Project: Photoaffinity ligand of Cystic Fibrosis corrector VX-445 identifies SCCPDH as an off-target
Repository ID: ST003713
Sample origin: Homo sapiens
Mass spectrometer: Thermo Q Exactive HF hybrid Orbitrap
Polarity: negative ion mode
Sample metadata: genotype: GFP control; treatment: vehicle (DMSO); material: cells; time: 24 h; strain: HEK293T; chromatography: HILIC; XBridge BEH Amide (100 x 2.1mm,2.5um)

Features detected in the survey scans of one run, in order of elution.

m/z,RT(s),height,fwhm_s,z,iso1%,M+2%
196.811,258,1.8e5,17,1,10,-
127.869,258,1.6e5,2,-,-,-
181.837,258,1.4e5,3,-,-,-
179.840,258,1.3e5,2,-,-,-
364.997,258,3.9e4,4,-,-,-
163.846,258,3.6e4,3,-,-,-
278.073,258,2.7e4,3,-,-,-
129.866,258,2.6e4,2,-,-,-
209.833,259,1.1e5,2,-,-,-
183.834,259,4.3e4,3,-,-,-
203.844,259,2.7e4,2,-,-,-
161.842,259,2.2e5,2,-,-,-
168.077,259,3.8e4,4,-,-,-
280.070,259,3.1e4,3,-,-,-
197.038,259,4.8e4,2,-,-,-
152.883,259,3.8e4,4,-,-,-
132.867,259,2.4e5,3,-,-,-
102.019,259,2.8e4,6,-,-,-
119.907,259,2.4e4,14,-,-,-
267.073,260,8.3e4,12,-,-,-
306.041,260,7.3e4,4,-,-,-
150.886,260,3.6e4,5,-,-,-
261.892,260,3.3e4,14,-,-,-
303.050,260,3.6e4,4,-,-,-
270.065,260,1.7e5,13,-,-,-
162.834,260,4.8e4,2,-,-,-
139.019,260,1.4e5,12,-,-,-
94.005,260,2.5e4,3,-,-,-
142.992,261,2.6e4,5,-,-,-
377.008,261,2.4e4,7,-,-,-
174.828,261,2.4e4,3,-,-,-
197.811,261,1.2e5,2,-,-,-
197.814,261,5.2e4,5,-,-,-
367.003,261,4.7e4,12,-,-,-
271.067,261,4.4e4,3,-,-,-
309.108,261,3.1e4,6,-,-,-
201.040,261,3.9e4,5,-,-,-
188.981,261,3.7e4,3,-,-,-
163.839,262,2.4e5,15,-,-,-
351.102,262,9.4e4,6,-,-,-
